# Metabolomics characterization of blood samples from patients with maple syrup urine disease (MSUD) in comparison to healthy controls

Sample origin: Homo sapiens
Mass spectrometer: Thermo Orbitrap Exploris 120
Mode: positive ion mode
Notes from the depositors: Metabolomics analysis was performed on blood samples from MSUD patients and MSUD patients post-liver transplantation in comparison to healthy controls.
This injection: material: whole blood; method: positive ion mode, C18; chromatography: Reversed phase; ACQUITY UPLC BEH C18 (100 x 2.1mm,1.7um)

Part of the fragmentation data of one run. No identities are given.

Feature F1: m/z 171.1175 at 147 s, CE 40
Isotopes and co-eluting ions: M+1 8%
strong [> 25 %]: 125.1120
weak [≤ 25 %]: 124.1059 87.9940 88.9903 126.1154 106.0042 107.0009 69.9834 171.1174 129.0201 130.0170 70.9801 86.9930

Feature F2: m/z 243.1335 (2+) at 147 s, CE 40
strong [> 25 %]: 86.0968 84.0448 132.1016 197.1282 70.0655
weak [≤ 25 %]: 243.1315 84.0805 72.0810 225.1593 219.9846 220.9815 116.0701 129.1036 87.0992 141.0654 116.9667 57.5745 114.0903 80.1505 65.8036 96.0411

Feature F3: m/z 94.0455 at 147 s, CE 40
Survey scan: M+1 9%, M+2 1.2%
strong [> 25 %]: 71.0295 62.0243
weak [≤ 25 %]: 72.0282 82.0143 63.0231 67.0546 80.0346

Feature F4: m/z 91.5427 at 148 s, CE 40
strong [> 25 %]: 73.0473 65.0392
weak [≤ 25 %]: 72.9378 82.0137 56.9656 71.0300 74.0469 62.0248

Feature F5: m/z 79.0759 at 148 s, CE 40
strong [> 25 %]: 53.0392 63.9982 56.9655
weak [≤ 25 %]: 53.0029 77.0389 61.0114 60.9872 51.0239 71.1544

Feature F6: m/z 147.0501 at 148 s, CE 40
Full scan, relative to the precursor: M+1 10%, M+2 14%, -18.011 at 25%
strong [> 25 %]: 68.9828 91.0546 105.0038 86.9935 119.0856 130.0848 105.0704 84.0447 79.9080 110.8633

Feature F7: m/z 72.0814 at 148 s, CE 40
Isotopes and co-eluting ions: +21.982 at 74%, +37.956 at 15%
strong [> 25 %]: 55.0548 72.0812
weak [≤ 25 %]: 57.0579 61.0110 55.0184 53.0392

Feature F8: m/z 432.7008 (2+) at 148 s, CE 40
strong [> 25 %]: 88.0397 120.0807 230.0774 133.0605 70.0655 488.2592 185.0554 87.0557 70.0292 318.1677
weak [≤ 25 %]: 86.0965 424.1864 143.0455 635.3297 195.0399 213.0514 415.1823 115.0869 202.0833 155.0818 173.0567 318.6703 212.0665 415.6792 197.1033 424.6935 471.2358 489.2504

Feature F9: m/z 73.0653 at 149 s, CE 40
strong [> 25 %]: 71.0296 55.0548 73.0652 62.0244
weak [≤ 25 %]: 61.0109 71.5302 56.0497 56.0581 55.0186 62.5254 57.0344 62.9901

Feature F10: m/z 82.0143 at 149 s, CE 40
strong [> 25 %]: 71.0295 62.0243
weak [≤ 25 %]: 55.0548 82.0142 80.0351

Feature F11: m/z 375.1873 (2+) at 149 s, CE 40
strong [> 25 %]: 120.0805 70.0655 86.0967 323.6717 84.0810 177.1029 129.1026
weak [≤ 25 %]: 72.0812 84.0445 235.1078 303.0221 110.0718 148.0604 87.0559 213.3408 324.1815 132.0809 303.0885 76.0392 115.0519 201.1231 121.0815 97.5694 102.0550 147.5545 56.7357 107.7213 163.9051

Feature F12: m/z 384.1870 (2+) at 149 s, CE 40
strong [> 25 %]: 252.0722
weak [≤ 25 %]: 162.0769 136.0612 70.0654 192.0522 234.0620 320.1554 110.0713 253.0750 188.0571 206.0653 101.0706 148.0605

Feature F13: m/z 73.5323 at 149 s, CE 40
strong [> 25 %]: 71.0295 55.0548 62.0243
weak [≤ 25 %]: 61.0109 72.0280 71.5303 56.0501 56.0582 62.5252 57.0337 58.0419 62.9903 63.0231

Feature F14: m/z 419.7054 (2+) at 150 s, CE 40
strong [> 25 %]: 110.0715 70.0656 129.0662 320.1577 155.0816
weak [≤ 25 %]: 101.0713 86.0965 200.1035 320.6579 355.6775 429.1715 639.3058 239.1141 251.1504 411.1656 183.1492 166.0974 149.0234 74.0603 129.1011 83.0608 71.0856 279.1438 84.0811 356.1782 166.0634 156.0796 141.1036

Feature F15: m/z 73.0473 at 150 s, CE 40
strong [> 25 %]: 71.0296 73.0472 55.0548 62.0243
weak [≤ 25 %]: 61.0110 71.5302 56.0500 56.0581 62.5250 62.9899 55.0185 57.0340

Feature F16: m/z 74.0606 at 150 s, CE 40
strong [> 25 %]: 74.0605 71.0296
weak [≤ 25 %]: 62.0244 71.5304 72.0282 57.0339 62.5250 56.0500 63.0231 56.9653

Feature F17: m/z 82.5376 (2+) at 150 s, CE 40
strong [> 25 %]: 71.0296 62.0243
weak [≤ 25 %]: 71.5303 55.0548 72.0282 100.0246 62.5250 63.0230 80.0348

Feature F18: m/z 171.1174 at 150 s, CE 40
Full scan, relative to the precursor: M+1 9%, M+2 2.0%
strong [> 25 %]: 125.1120
weak [≤ 25 %]: 124.1058 87.9939 88.9903 106.0041 107.0009 126.1150 69.9833 70.9800 130.0167 129.0203 171.1168 86.9932 68.9826 107.0793 105.0033

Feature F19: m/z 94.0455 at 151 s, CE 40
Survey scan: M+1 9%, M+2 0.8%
strong [> 25 %]: 71.0296 62.0243
weak [≤ 25 %]: 72.0283 82.0141 63.0230 67.0548 80.0351

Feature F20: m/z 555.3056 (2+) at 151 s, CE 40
strong [> 25 %]: 555.3064 546.2988 110.0714
weak [≤ 25 %]: 546.7974 84.0447 181.0619 127.0867 86.0970 112.0872 84.0810 539.3361 418.7737 102.0553 126.0548 411.2556 157.0976 237.1325 875.2124 176.1190 313.6977 89.7236 115.0866 227.8575 165.1560 115.4952

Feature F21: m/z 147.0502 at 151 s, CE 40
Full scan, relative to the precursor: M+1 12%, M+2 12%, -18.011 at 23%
strong [> 25 %]: 86.9929 91.0539 105.0025 84.0446 119.0504 125.0945

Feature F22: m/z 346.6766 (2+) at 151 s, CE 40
strong [> 25 %]: 120.0808 295.1633 70.0656 86.0969 295.6653
weak [≤ 25 %]: 76.0398 72.0813 223.1091 346.6740 442.2502 84.0810 121.0839 216.0968 300.1541 213.1573 60.0451 177.1037 132.0810 217.8221 470.2500 129.1021 385.2391 84.0439 296.1647 273.1477 110.0715 273.6878 136.0614

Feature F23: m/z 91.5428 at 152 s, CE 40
strong [> 25 %]: 73.0472
weak [≤ 25 %]: 65.0390 72.9375 82.0141 71.0293 56.9653 74.0489

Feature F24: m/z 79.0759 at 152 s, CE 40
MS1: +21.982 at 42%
strong [> 25 %]: 53.0391 63.9981
weak [≤ 25 %]: 56.9653 61.0114 53.0030 77.0387 60.9869 53.9982 73.4929

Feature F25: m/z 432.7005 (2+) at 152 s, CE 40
strong [> 25 %]: 70.0658 88.0398 120.0810 230.0761 86.0966 133.0600 488.2567 70.0296 185.0565
weak [≤ 25 %]: 87.0555 72.0812 110.0714 115.0872 84.0447 84.0809 247.1057 143.0452 424.1836 202.0817 195.0383 233.6772 96.0251 70.4393 112.0849 212.0661 160.5465 168.6745

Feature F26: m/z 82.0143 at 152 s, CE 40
strong [> 25 %]: 71.0295 62.0243
weak [≤ 25 %]: 55.0548 82.0141 80.0348

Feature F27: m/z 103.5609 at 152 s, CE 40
strong [> 25 %]: 71.0297 95.0499 100.0250 77.0394 62.0246
weak [≤ 25 %]: 58.0659 82.0148 60.0816 53.0392 84.9601 72.0285 80.0374 93.9355

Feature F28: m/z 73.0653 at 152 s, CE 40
strong [> 25 %]: 71.0295 55.0548 62.0243 73.0652
weak [≤ 25 %]: 61.0109 71.5299 56.0500 56.0581 62.5252 62.9901 55.0184

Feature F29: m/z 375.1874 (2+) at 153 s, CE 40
strong [> 25 %]: 120.0808 323.6737 324.1749 132.0804
weak [≤ 25 %]: 70.0656 375.1852 328.6660 76.0397 223.1061 121.0834 189.1017 115.0507 295.1655 86.0967 337.6703 527.2700 329.1684 87.0552 177.1016 75.0554 115.0857 155.0812 103.0542 470.2389 197.1032 324.6719 430.2484 499.2670

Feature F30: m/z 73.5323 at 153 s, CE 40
strong [> 25 %]: 71.0296 55.0548 62.0243
weak [≤ 25 %]: 61.0111 71.5301 56.0500 72.0280 62.9904 63.0232 62.5248 56.0583 57.0339 55.0183

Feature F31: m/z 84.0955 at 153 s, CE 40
strong [> 25 %]: 72.0283 63.0230
weak [≤ 25 %]: 56.0502 56.0582 53.0030 67.0549 56.9656 55.0548 81.0334

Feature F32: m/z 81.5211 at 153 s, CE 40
strong [> 25 %]: 71.0295 62.0243
weak [≤ 25 %]: 79.0547

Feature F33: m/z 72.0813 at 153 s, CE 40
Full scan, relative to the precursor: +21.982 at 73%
strong [> 25 %]: 55.0548 72.0812
weak [≤ 25 %]: 57.0579 61.0107 53.0392 56.0580 55.0187

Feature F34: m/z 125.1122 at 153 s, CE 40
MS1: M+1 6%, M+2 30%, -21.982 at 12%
strong [> 25 %]: 125.1122
weak [≤ 25 %]: 84.9602 106.0735 107.0791 108.0853 98.1007 105.0668 97.0952 102.0223 108.0440 84.0120

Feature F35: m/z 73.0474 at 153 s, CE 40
strong [> 25 %]: 71.0296 73.0473 55.0548 62.0244
weak [≤ 25 %]: 61.0111 71.5301 56.0582 56.0502 55.0184 62.5253 62.9902 57.0340

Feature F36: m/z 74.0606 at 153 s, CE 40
strong [> 25 %]: 74.0605 71.0296
weak [≤ 25 %]: 62.0243 71.5302 72.0283 57.0340 56.0501 62.5248 63.0226 56.9653 58.0294 56.0579

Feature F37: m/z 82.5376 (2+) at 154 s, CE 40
strong [> 25 %]: 71.0295 62.0243
weak [≤ 25 %]: 71.5302 55.0548 72.0282 100.0245 62.5249 63.0230 80.0346

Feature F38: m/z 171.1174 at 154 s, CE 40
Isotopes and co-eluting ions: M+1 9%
strong [> 25 %]: 125.1120
weak [≤ 25 %]: 124.1058 87.9940 88.9904 106.0045 70.9800 69.9834 107.0008 126.1156 130.0171 129.0202 86.9931 171.1168 105.0032 68.9828 107.0790 111.0094

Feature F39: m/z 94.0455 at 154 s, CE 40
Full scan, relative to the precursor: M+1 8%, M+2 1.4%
strong [> 25 %]: 71.0295 62.0243
weak [≤ 25 %]: 72.0282 63.0230 80.0351 82.0141 67.0548

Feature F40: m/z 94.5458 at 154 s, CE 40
strong [> 25 %]: 71.0295 62.0243
weak [≤ 25 %]: 72.0282 82.0140 63.0228 67.0546 80.0347

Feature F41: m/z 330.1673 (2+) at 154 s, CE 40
strong [> 25 %]: 70.0657 116.0706 86.0967
weak [≤ 25 %]: 98.9842 56.0498 217.1174 544.2565 72.0810 234.6368 129.1024 104.0521 84.0811 226.1242 303.0380 117.0740 84.0440 61.0108 217.5336 101.0965 141.4226 223.7982

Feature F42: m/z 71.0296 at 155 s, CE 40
strong [> 25 %]: 55.0548 71.0295 62.0241
weak [≤ 25 %]: 57.0578 63.0231 53.0029 62.5247 56.0500 66.3635 55.0178

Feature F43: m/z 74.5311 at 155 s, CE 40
strong [> 25 %]: 71.5301 72.0282 57.0340 56.0501
weak [≤ 25 %]: 63.0229 56.9653 62.5257 58.0295 56.0586 71.0297

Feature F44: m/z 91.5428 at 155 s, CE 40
strong [> 25 %]: 73.0472 65.0391
weak [≤ 25 %]: 82.0139 71.0295 72.9373 56.9652 74.0473 80.0369 61.0114

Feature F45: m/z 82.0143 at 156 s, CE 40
strong [> 25 %]: 71.0295 62.0243
weak [≤ 25 %]: 55.0548 82.0141 80.0347

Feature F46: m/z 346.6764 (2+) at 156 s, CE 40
strong [> 25 %]: 120.0807 70.0656 166.0863 295.1621
weak [≤ 25 %]: 86.0965 346.6758 323.6737 72.0811 136.0596 115.0502 84.0806 87.0551 84.0446 129.1009 115.0865 295.6608 235.0113 223.1098 132.0803 75.0552 442.2526 110.0711 76.0398 470.2452 318.1618 112.0867 472.7180 216.0949

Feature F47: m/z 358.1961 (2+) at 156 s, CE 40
strong [> 25 %]: 70.0656 245.1125 358.1984 86.0968
weak [≤ 25 %]: 84.0810 211.1443 129.1016 246.1147 72.0813 148.0603 73.0473 84.0442 71.0686 69.0703 476.7367 169.0568 116.0701 189.1279 183.1498 98.2185 110.0724

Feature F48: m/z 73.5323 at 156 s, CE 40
strong [> 25 %]: 71.0296 55.0548 62.0243
weak [≤ 25 %]: 71.5302 61.0108 72.0280 56.0501 62.5253 57.0342 62.9900 55.0182 63.0231

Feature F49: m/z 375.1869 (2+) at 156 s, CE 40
strong [> 25 %]: 120.0807 323.6737 70.0654 244.0926 86.0969 324.1772 84.0447 133.0603
weak [≤ 25 %]: 88.0393 132.0803 223.1077 357.1754 115.0504 132.1014 129.1024 84.0811 76.0398 110.0715 87.0560 328.6662 358.1664 129.0662 678.4515 115.0867 83.0604 235.1126 303.0257 227.0640

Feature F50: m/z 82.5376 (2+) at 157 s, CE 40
strong [> 25 %]: 71.0295 62.0243
weak [≤ 25 %]: 71.5302 55.0548 72.0282 100.0246 62.5250 63.0229 80.0348

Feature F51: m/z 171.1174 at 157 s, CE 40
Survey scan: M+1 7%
strong [> 25 %]: 125.1120
weak [≤ 25 %]: 87.9940 124.1059 88.9905 106.0045 107.0010 69.9834 129.0202 70.9801 130.0168 126.1151 86.9930 105.0032 171.1172 68.9825 111.0091 83.0152 107.0802 149.0488
